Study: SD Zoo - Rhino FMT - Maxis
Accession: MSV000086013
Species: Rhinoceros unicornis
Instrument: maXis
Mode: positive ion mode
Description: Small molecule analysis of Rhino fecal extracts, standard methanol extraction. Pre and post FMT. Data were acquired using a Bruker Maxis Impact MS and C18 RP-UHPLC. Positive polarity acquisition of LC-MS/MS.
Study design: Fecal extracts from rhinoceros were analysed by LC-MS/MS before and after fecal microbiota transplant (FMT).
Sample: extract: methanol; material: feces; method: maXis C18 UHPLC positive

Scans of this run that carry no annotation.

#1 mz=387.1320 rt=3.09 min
x 139.0039; height 4
x 146.0882; height 4
x 171.0362; height 5
x 195.0314; height 21
x 213.0438; height 55
x 214.1122; height 5
x 231.0537; height 100
x 232.0570; height 11
x 233.0927; height 4
x 249.0647; height 66
x 250.0680; height 4
x 369.2166; height 5
x 370.2208; height 5
x 387.1361; height 6

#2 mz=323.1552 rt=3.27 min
x 124.0769; height 16
x 136.0760; height 46
x 137.0790; height 5
x 148.0494; height 5
x 149.0113; height 5
x 164.0712; height 100
x 165.0764; height 14
x 182.0848; height 9
x 204.1386; height 12
x 215.0354; height 8
x 222.1498; height 11
x 279.1195; height 4

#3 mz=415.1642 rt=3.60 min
x 189.0450; height 5
x 209.0514; height 13
x 227.0587; height 50
x 228.0649; height 6
x 245.0693; height 100
x 246.0738; height 9
x 263.0807; height 70
x 264.0837; height 8
x 281.0875; height 6
x 373.0914; height 4
x 413.2580; height 6
x 415.1674; height 8

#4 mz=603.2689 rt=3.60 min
x 227.0601; height 21
x 245.0690; height 40
x 246.0734; height 7
x 263.0804; height 59
x 264.0857; height 7
x 283.1162; height 5
x 289.1229; height 6
x 315.1349; height 5
x 319.1163; height 4
x 339.0621; height 5
x 373.1022; height 5
x 397.1515; height 7
x 415.1645; height 100
x 416.1700; height 27
x 417.1705; height 5
x 419.1622; height 7
x 433.1706; height 8
x 450.1963; height 4

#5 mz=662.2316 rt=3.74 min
x 249.0907; height 4
x 267.1027; height 23
x 268.1070; height 4
x 295.0973; height 100
x 296.1005; height 22
x 313.1077; height 12

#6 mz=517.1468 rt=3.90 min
x 132.1037; height 5
x 136.0802; height 10
x 137.0575; height 11
x 267.0940; height 6
x 267.1224; height 6
x 333.0609; height 66
x 334.0638; height 11
x 374.1731; height 7
x 403.0524; height 5
x 436.1930; height 5
x 454.1753; height 5
x 469.2600; height 6
x 473.1620; height 12
x 474.1479; height 5
x 501.1120; height 6
x 514.2641; height 8
x 515.2728; height 5
x 517.1469; height 100

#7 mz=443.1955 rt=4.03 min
x 126.0899; height 7
x 160.0962; height 10
x 185.0487; height 5
x 223.0652; height 9
x 224.0693; height 6
x 239.0927; height 5
x 241.0741; height 44
x 242.0793; height 7
x 243.0879; height 6
x 259.0844; height 88
x 260.0896; height 11
x 277.0948; height 100
x 278.1002; height 14
x 295.1053; height 6
x 302.1978; height 13
x 372.2346; height 6
x 426.2872; height 5
x 443.1957; height 8

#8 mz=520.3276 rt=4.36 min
x 121.1005; height 2
x 123.0430; height 2
x 123.0828; height 3
x 147.0422; height 2
x 193.0476; height 2
x 197.0810; height 2
x 201.1249; height 2
x 237.1217; height 3
x 241.0492; height 2
x 255.1193; height 2
x 312.0754; height 3
x 343.0797; height 2
x 402.2624; height 6
x 420.2759; height 9
x 477.1083; height 3
x 518.3207; height 3
x 520.3275; height 100

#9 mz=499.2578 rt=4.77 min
x 123.0418; height 5
x 251.0949; height 6
x 269.1063; height 37
x 270.1106; height 5
x 287.1171; height 66
x 288.1213; height 7
x 305.1273; height 100
x 306.1303; height 12
x 323.1403; height 8
x 331.0831; height 5
x 499.2578; height 12

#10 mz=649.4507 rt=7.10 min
x 181.0848; height 8
x 237.1102; height 7
x 237.1486; height 5
x 303.1994; height 5
x 311.1424; height 5
x 343.2198; height 12
x 353.1938; height 6
x 646.4536; height 6
x 647.4407; height 10
x 649.4493; height 100

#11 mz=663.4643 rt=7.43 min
x 237.1100; height 2
x 255.1239; height 2
x 329.1639; height 2
x 663.4668; height 100

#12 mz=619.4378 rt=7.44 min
x 269.9383; height 6
x 287.9445; height 6
x 289.9445; height 8
x 290.9232; height 6
x 291.9411; height 6
x 331.9559; height 14
x 351.9634; height 7
x 393.9727; height 20
x 413.9774; height 15
x 415.9712; height 14
x 455.9883; height 23
x 457.9840; height 7
x 475.9949; height 28
x 477.9900; height 43
x 540.0073; height 100
x 541.0131; height 9
x 558.0162; height 39
x 619.4390; height 89

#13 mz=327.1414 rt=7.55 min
x 95.0173; height 23
x 109.0642; height 28
x 123.0418; height 58
x 133.1030; height 28
x 179.0758; height 22
x 181.0825; height 41
x 186.2221; height 100
x 193.0852; height 29
x 237.1125; height 25
x 267.1596; height 27
x 325.1608; height 50

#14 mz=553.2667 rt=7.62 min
x 123.0437; height 4
x 478.2362; height 12
x 479.2373; height 8
x 523.2742; height 5
x 551.2650; height 100
x 553.2709; height 14

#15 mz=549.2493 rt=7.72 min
x 107.0473; height 5
x 123.0419; height 8
x 137.0584; height 5
x 195.0981; height 9
x 307.1469; height 6
x 325.1627; height 5
x 421.2473; height 6
x 433.1954; height 6
x 477.2803; height 5
x 478.2333; height 12
x 492.2173; height 5
x 493.2543; height 7
x 494.2426; height 7
x 521.2541; height 36
x 522.2604; height 15
x 523.2718; height 13
x 535.2750; height 7
x 549.2476; height 100

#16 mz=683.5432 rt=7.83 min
x 123.0411; height 13
x 181.0842; height 9
x 193.0845; height 4
x 195.0975; height 5
x 211.0934; height 4
x 223.0927; height 5
x 237.1156; height 6
x 249.1092; height 5
x 253.1137; height 5
x 255.1214; height 4
x 293.1323; height 5
x 311.1374; height 5
x 341.1512; height 9
x 353.2670; height 100
x 354.2687; height 27
x 385.1924; height 5
x 681.3909; height 4
x 681.4538; height 5

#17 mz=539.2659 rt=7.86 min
x 123.0417; height 5
x 133.0854; height 2
x 179.0692; height 3
x 181.0811; height 2
x 193.0825; height 2
x 209.0809; height 2
x 211.0841; height 2
x 237.1087; height 4
x 256.2627; height 2
x 293.1377; height 2
x 295.1533; height 3
x 353.2047; height 2
x 365.1950; height 2
x 466.2337; height 2
x 480.2520; height 2
x 495.2776; height 3
x 537.2744; height 3
x 539.2652; height 100

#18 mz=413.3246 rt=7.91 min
x 97.0677; height 4
x 123.0402; height 8
x 137.0584; height 4
x 179.0665; height 5
x 209.0785; height 8
x 223.0955; height 10
x 237.1124; height 4
x 267.1166; height 3
x 268.1154; height 4
x 313.2085; height 5
x 331.2184; height 4
x 413.3254; height 100

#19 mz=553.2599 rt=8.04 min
x 123.0417; height 15
x 135.1166; height 7
x 181.0838; height 9
x 193.0829; height 14
x 219.1025; height 8
x 237.1081; height 16
x 251.0914; height 7
x 251.1262; height 12
x 253.1058; height 7
x 255.1223; height 8
x 293.1360; height 7
x 293.1689; height 8
x 295.1513; height 9
x 323.1449; height 8
x 425.2146; height 6
x 551.2647; height 17
x 551.3680; height 7
x 553.2595; height 100

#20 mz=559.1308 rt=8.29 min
x 95.0470; height 3
x 111.0826; height 3
x 123.0428; height 14
x 181.0832; height 5
x 195.1000; height 4
x 197.0789; height 8
x 209.0786; height 4
x 223.0939; height 5
x 237.1124; height 4
x 253.1013; height 3
x 265.1121; height 3
x 271.1179; height 5
x 295.1514; height 5
x 309.1679; height 5
x 426.2171; height 3
x 557.2410; height 3
x 557.2903; height 3
x 559.1313; height 100

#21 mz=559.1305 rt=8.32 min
x 123.0418; height 14
x 137.0570; height 13
x 181.0833; height 7
x 197.0785; height 8
x 198.0833; height 9
x 211.0939; height 6
x 237.1060; height 9
x 251.1263; height 8
x 269.1367; height 5
x 295.1531; height 7
x 309.1726; height 6
x 311.1484; height 5
x 367.1738; height 6
x 427.2309; height 5
x 503.2969; height 5
x 557.2563; height 10
x 557.2915; height 13
x 559.1322; height 100

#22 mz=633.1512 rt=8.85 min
x 123.0418; height 13
x 137.0574; height 9
x 151.0783; height 5
x 163.0746; height 4
x 181.0851; height 10
x 195.0997; height 6
x 209.0813; height 7
x 211.0942; height 6
x 237.1098; height 5
x 253.1071; height 5
x 255.1203; height 4
x 295.1525; height 6
x 327.1367; height 6
x 329.1559; height 8
x 385.1771; height 7
x 631.3219; height 6
x 631.4592; height 5
x 633.1515; height 100

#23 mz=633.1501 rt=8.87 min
x 123.0435; height 5
x 137.0578; height 4
x 177.0874; height 2
x 181.0837; height 5
x 183.0663; height 2
x 194.0873; height 2
x 197.0808; height 7
x 209.0777; height 3
x 211.0924; height 3
x 255.1198; height 4
x 271.1206; height 2
x 311.1491; height 3
x 329.1559; height 7
x 329.2416; height 3
x 357.0699; height 3
x 441.2472; height 2
x 631.3230; height 2
x 633.1518; height 100

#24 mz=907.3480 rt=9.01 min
x 123.0391; height 7
x 181.0822; height 3
x 195.1001; height 5
x 197.0807; height 5
x 211.0932; height 3
x 226.9495; height 4
x 239.1296; height 3
x 255.1176; height 3
x 265.1025; height 3
x 269.1360; height 4
x 325.1608; height 4
x 369.1960; height 3
x 421.1777; height 3
x 441.1893; height 4
x 907.3480; height 100

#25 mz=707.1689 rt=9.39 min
x 123.0413; height 10
x 137.0580; height 8
x 179.0651; height 7
x 181.0865; height 7
x 195.1001; height 7
x 197.0803; height 8
x 225.1018; height 4
x 237.1104; height 10
x 255.1206; height 4
x 323.1440; height 4
x 325.1678; height 4
x 329.1579; height 7
x 345.1548; height 4
x 351.1798; height 4
x 367.1747; height 7
x 379.1665; height 4
x 381.1903; height 4
x 707.1694; height 100

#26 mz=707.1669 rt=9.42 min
x 123.0433; height 21
x 137.0585; height 25
x 195.1004; height 9
x 209.0766; height 12
x 211.0938; height 10
x 213.1101; height 8
x 216.9225; height 8
x 237.1109; height 19
x 255.1227; height 13
x 293.1377; height 8
x 295.1513; height 8
x 329.1544; height 9
x 367.1736; height 12
x 369.1860; height 13
x 403.1954; height 8
x 705.3770; height 9
x 705.4340; height 11
x 707.1686; height 100

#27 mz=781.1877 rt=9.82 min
x 123.0421; height 4
x 137.0547; height 6
x 179.0682; height 3
x 181.0854; height 7
x 209.0771; height 4
x 223.0935; height 3
x 237.1098; height 3
x 251.1301; height 3
x 267.1176; height 3
x 293.1718; height 3
x 295.1536; height 3
x 311.1434; height 4
x 313.1602; height 3
x 369.1862; height 3
x 385.1834; height 4
x 425.2171; height 4
x 437.2112; height 4
x 781.1879; height 100

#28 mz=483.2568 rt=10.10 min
x 123.0416; height 79
x 137.0586; height 33
x 177.0881; height 47
x 181.0842; height 45
x 193.0819; height 36
x 195.1006; height 44
x 209.0800; height 35
x 221.1145; height 31
x 235.1298; height 37
x 237.1104; height 100
x 238.1120; height 19
x 239.0909; height 19
x 295.1517; height 61
x 311.1441; height 19
x 351.1781; height 19
x 353.1993; height 21
x 481.2557; height 24
x 483.2561; height 41

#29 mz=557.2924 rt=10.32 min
x 123.0416; height 84
x 181.0826; height 74
x 183.0642; height 27
x 193.0833; height 29
x 195.0994; height 64
x 197.0793; height 43
x 209.0767; height 39
x 223.0946; height 30
x 235.1318; height 29
x 237.1103; height 100
x 251.1245; height 44
x 255.1192; height 36
x 293.1383; height 31
x 295.1530; height 73
x 309.1669; height 28
x 311.1472; height 43
x 555.2736; height 30
x 557.2905; height 29

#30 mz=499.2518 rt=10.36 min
x 123.0418; height 88
x 137.0577; height 48
x 163.0718; height 25
x 177.0892; height 29
x 179.0687; height 52
x 181.0851; height 71
x 193.0827; height 42
x 195.0994; height 73
x 197.0787; height 32
x 209.0795; height 32
x 223.0936; height 34
x 237.1106; height 100
x 251.1256; height 30
x 255.1238; height 32
x 293.1737; height 26
x 295.1490; height 27
x 369.1901; height 29
x 497.2725; height 34

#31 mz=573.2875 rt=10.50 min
x 123.0420; height 100
x 137.0569; height 26
x 177.0898; height 20
x 179.0691; height 25
x 181.0842; height 48
x 193.0845; height 18
x 195.1002; height 47
x 197.0772; height 46
x 209.0785; height 23
x 211.0940; height 22
x 237.1097; height 66
x 238.1167; height 17
x 255.1235; height 41
x 267.1218; height 19
x 295.1517; height 34
x 311.1452; height 29
x 329.1588; height 24
x 571.3060; height 19

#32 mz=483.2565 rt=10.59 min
x 123.0407; height 52
x 137.0564; height 20
x 179.0688; height 27
x 181.0838; height 52
x 193.0831; height 28
x 195.0986; height 30
x 197.0794; height 19
x 209.0776; height 18
x 223.0943; height 23
x 235.1313; height 19
x 237.1106; height 100
x 251.1278; height 35
x 253.1439; height 20
x 295.1512; height 36
x 353.1953; height 22
x 481.2439; height 21
x 481.2771; height 16
x 483.2569; height 21

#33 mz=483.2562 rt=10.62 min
x 123.0428; height 59
x 163.0731; height 26
x 177.0890; height 26
x 179.0674; height 36
x 179.1041; height 29
x 181.0832; height 73
x 193.0832; height 23
x 195.0992; height 49
x 209.0815; height 41
x 223.0935; height 39
x 235.1289; height 32
x 237.1093; height 100
x 255.1199; height 27
x 293.1756; height 21
x 295.1527; height 65
x 351.1790; height 24
x 481.2513; height 22
x 483.2549; height 38

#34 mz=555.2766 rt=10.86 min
x 123.0422; height 100
x 137.0564; height 35
x 179.0696; height 34
x 181.0847; height 63
x 193.0834; height 34
x 195.0996; height 84
x 197.0789; height 33
x 235.1291; height 25
x 237.1095; height 92
x 251.1268; height 34
x 255.1199; height 32
x 267.1209; height 27
x 295.1521; height 42
x 309.1298; height 25
x 309.1640; height 28
x 311.1481; height 46
x 351.1795; height 26
x 553.2924; height 36

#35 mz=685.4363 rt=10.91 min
x 123.0421; height 4
x 137.0577; height 3
x 179.0682; height 2
x 181.0830; height 3
x 197.0797; height 3
x 209.0795; height 3
x 211.0960; height 2
x 237.1089; height 3
x 255.1185; height 2
x 295.1515; height 2
x 323.1448; height 2
x 329.1552; height 3
x 341.1545; height 2
x 367.1732; height 3
x 369.1926; height 2
x 381.1872; height 3
x 385.1817; height 2
x 685.4341; height 100

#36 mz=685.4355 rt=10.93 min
x 123.0418; height 4
x 137.0573; height 2
x 181.0851; height 3
x 183.0619; height 2
x 193.0848; height 2
x 195.0999; height 2
x 197.0794; height 3
x 209.0805; height 2
x 211.0951; height 2
x 223.0918; height 2
x 226.9500; height 1
x 237.1106; height 3
x 255.1214; height 2
x 295.1487; height 2
x 311.1467; height 2
x 323.1490; height 2
x 385.1817; height 2
x 685.4357; height 100

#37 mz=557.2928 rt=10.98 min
x 123.0418; height 100
x 158.9648; height 52
x 179.0691; height 47
x 181.0828; height 98
x 195.1005; height 60
x 197.0806; height 60
x 209.0784; height 42
x 223.0954; height 40
x 235.1306; height 50
x 237.1097; height 96
x 239.1241; height 37
x 251.1262; height 50
x 253.1398; height 32
x 295.1164; height 39
x 295.1507; height 72
x 311.1469; height 35
x 555.2716; height 45
x 557.2933; height 60

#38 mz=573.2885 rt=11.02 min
x 123.0416; height 100
x 137.0569; height 59
x 179.0669; height 32
x 181.0822; height 57
x 195.0988; height 64
x 197.0800; height 34
x 209.0799; height 32
x 223.0954; height 24
x 237.1096; height 58
x 251.1250; height 21
x 253.1043; height 19
x 255.1201; height 43
x 267.1164; height 21
x 295.1535; height 44
x 311.1476; height 22
x 329.1576; height 49
x 369.1866; height 20
x 573.2884; height 28

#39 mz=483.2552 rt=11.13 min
x 123.0421; height 100
x 137.0577; height 39
x 179.0669; height 38
x 181.0834; height 66
x 193.0825; height 43
x 195.1002; height 41
x 209.0796; height 27
x 223.0950; height 38
x 235.1285; height 49
x 237.1082; height 94
x 251.1230; height 27
x 255.1209; height 34
x 293.1341; height 35
x 295.1499; height 63
x 311.1477; height 24
x 351.1792; height 24
x 353.1969; height 35
x 481.2777; height 32

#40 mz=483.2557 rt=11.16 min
x 123.0420; height 61
x 137.0578; height 30
x 179.0686; height 57
x 181.0836; height 54
x 193.0832; height 26
x 195.0974; height 50
x 197.0775; height 21
x 209.0800; height 20
x 221.1143; height 21
x 223.0948; height 22
x 235.1310; height 31
x 237.1097; height 100
x 251.1233; height 19
x 293.1334; height 26
x 295.1517; height 67
x 353.1953; height 20
x 481.2416; height 22
x 483.2545; height 32

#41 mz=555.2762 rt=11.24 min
x 123.0414; height 85
x 137.0577; height 30
x 163.0721; height 29
x 181.0839; height 63
x 193.0854; height 27
x 195.0998; height 56
x 197.0780; height 43
x 209.0787; height 46
x 223.0955; height 28
x 237.1096; height 100
x 251.1262; height 39
x 253.1041; height 27
x 295.1508; height 67
x 307.1521; height 31
x 309.1658; height 35
x 311.1458; height 46
x 351.1807; height 30
x 553.2903; height 29

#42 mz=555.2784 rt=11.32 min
x 123.0417; height 79
x 137.0568; height 37
x 158.9647; height 38
x 179.0689; height 45
x 181.0840; height 72
x 193.0845; height 28
x 195.0999; height 52
x 197.0791; height 47
x 209.0798; height 36
x 226.9525; height 31
x 237.1108; height 100
x 239.1253; height 29
x 251.1255; height 40
x 295.1503; height 59
x 311.1465; height 47
x 353.1917; height 34
x 553.2966; height 36
x 555.2758; height 43

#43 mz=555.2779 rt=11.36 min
x 123.0415; height 100
x 137.0587; height 43
x 158.9645; height 32
x 179.0668; height 37
x 181.0835; height 65
x 193.0839; height 29
x 195.0990; height 56
x 197.0764; height 47
x 209.0782; height 26
x 235.1302; height 30
x 237.1093; height 87
x 251.1256; height 42
x 293.1370; height 29
x 295.1539; height 34
x 309.1670; height 30
x 311.1466; height 54
x 553.2918; height 29
x 555.2784; height 27

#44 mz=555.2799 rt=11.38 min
x 123.0419; height 80
x 137.0583; height 47
x 158.9663; height 31
x 179.0680; height 54
x 181.0838; height 94
x 193.0830; height 49
x 195.0989; height 66
x 197.0765; height 39
x 209.0776; height 29
x 223.0948; height 39
x 237.1108; height 100
x 251.1241; height 59
x 253.1043; height 36
x 267.1200; height 29
x 295.1536; height 61
x 311.1486; height 40
x 553.2971; height 37
x 555.2801; height 29

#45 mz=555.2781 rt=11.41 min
x 123.0428; height 100
x 137.0577; height 44
x 158.9644; height 50
x 181.0834; height 72
x 193.0838; height 32
x 195.0991; height 65
x 197.0777; height 55
x 209.0797; height 32
x 223.0941; height 35
x 235.1296; height 33
x 237.1085; height 86
x 251.1246; height 62
x 253.1046; height 39
x 253.1418; height 38
x 277.1430; height 33
x 295.1498; height 71
x 311.1488; height 41
x 553.2898; height 32

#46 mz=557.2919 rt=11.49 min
x 123.0418; height 100
x 137.0580; height 45
x 158.9641; height 40
x 179.0685; height 30
x 181.0849; height 67
x 193.0834; height 36
x 195.0989; height 68
x 197.0779; height 41
x 209.0788; height 32
x 211.0932; height 28
x 237.1099; height 82
x 251.1262; height 34
x 255.1190; height 30
x 267.1214; height 25
x 269.1370; height 26
x 295.1519; height 66
x 311.1456; height 33
x 557.2911; height 32

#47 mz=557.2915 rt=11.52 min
x 123.0421; height 94
x 137.0567; height 35
x 158.9647; height 36
x 181.0831; height 93
x 193.0837; height 54
x 195.0987; height 62
x 197.0774; height 57
x 209.0794; height 45
x 223.0927; height 35
x 235.1309; height 37
x 237.1097; height 100
x 251.1253; height 40
x 255.1200; height 40
x 295.1525; height 74
x 309.1692; height 37
x 311.1485; height 38
x 367.2102; height 32
x 557.2928; height 66

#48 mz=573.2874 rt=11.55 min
x 123.0418; height 100
x 137.0581; height 44
x 181.0842; height 60
x 195.0980; height 47
x 197.0803; height 49
x 209.0795; height 41
x 211.0922; height 23
x 235.1283; height 20
x 237.1089; height 49
x 239.0875; height 23
x 251.1260; height 30
x 255.1190; height 42
x 295.1507; height 31
x 309.1640; height 24
x 311.1469; height 38
x 329.1548; height 40
x 571.3029; height 20
x 573.2859; height 28

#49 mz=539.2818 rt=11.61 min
x 123.0414; height 100
x 137.0576; height 38
x 177.0889; height 42
x 179.0673; height 37
x 179.1042; height 35
x 181.0837; height 59
x 195.0986; height 44
x 200.9519; height 32
x 223.0944; height 40
x 235.1291; height 41
x 237.1106; height 81
x 251.1271; height 42
x 282.2783; height 60
x 293.1362; height 36
x 295.1505; height 85
x 309.1320; height 34
x 537.2655; height 33
x 539.2833; height 42

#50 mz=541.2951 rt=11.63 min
x 123.0413; height 69
x 137.0580; height 35
x 179.0672; height 35
x 181.0845; height 77
x 193.0812; height 28
x 195.0992; height 59
x 197.0790; height 26
x 209.0790; height 35
x 223.0951; height 25
x 235.1309; height 30
x 237.1096; height 100
x 251.1271; height 32
x 293.1364; height 34
x 295.1517; height 86
x 351.1765; height 32
x 353.1935; height 31
x 539.2776; height 25
x 541.2939; height 36

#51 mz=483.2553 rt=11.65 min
x 123.0423; height 66
x 137.0580; height 18
x 179.0685; height 27
x 181.0838; height 43
x 193.0849; height 23
x 195.0988; height 24
x 197.0739; height 17
x 209.0794; height 28
x 235.1316; height 24
x 237.1097; height 100
x 238.1135; height 18
x 253.1407; height 17
x 295.1509; height 42
x 311.1465; height 19
x 351.1784; height 19
x 353.1898; height 17
x 481.2418; height 27
x 483.2549; height 25

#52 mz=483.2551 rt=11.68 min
x 123.0417; height 75
x 137.0592; height 21
x 179.0684; height 31
x 181.0837; height 45
x 193.0849; height 27
x 195.1000; height 62
x 197.0773; height 23
x 209.0787; height 21
x 223.0945; height 32
x 235.1319; height 38
x 237.1091; height 100
x 251.1274; height 28
x 255.1176; height 25
x 293.1358; height 22
x 295.1510; height 76
x 351.1790; height 30
x 481.2427; height 26
x 483.2537; height 25

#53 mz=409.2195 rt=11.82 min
x 123.0400; height 34
x 177.0899; height 22
x 179.0682; height 77
x 179.1026; height 22
x 181.0806; height 22
x 183.0634; height 16
x 193.0847; height 30
x 195.0993; height 35
x 205.0453; height 32
x 209.0778; height 25
x 223.0940; height 41
x 237.1101; height 100
x 277.1403; height 26
x 291.1564; height 24
x 295.1495; height 19
x 351.1802; height 41
x 407.2026; height 31
x 409.2172; height 55

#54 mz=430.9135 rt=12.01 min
x 90.9766; height 96
x 123.0422; height 21
x 132.9851; height 10
x 137.0566; height 10
x 158.9635; height 100
x 181.0841; height 20
x 191.0675; height 9
x 195.0999; height 12
x 197.0788; height 13
x 209.0768; height 14
x 226.9505; height 40
x 237.1098; height 16
x 255.1194; height 10
x 295.1146; height 12
x 295.1573; height 12
x 375.2201; height 10
x 429.2403; height 9
x 429.3199; height 10
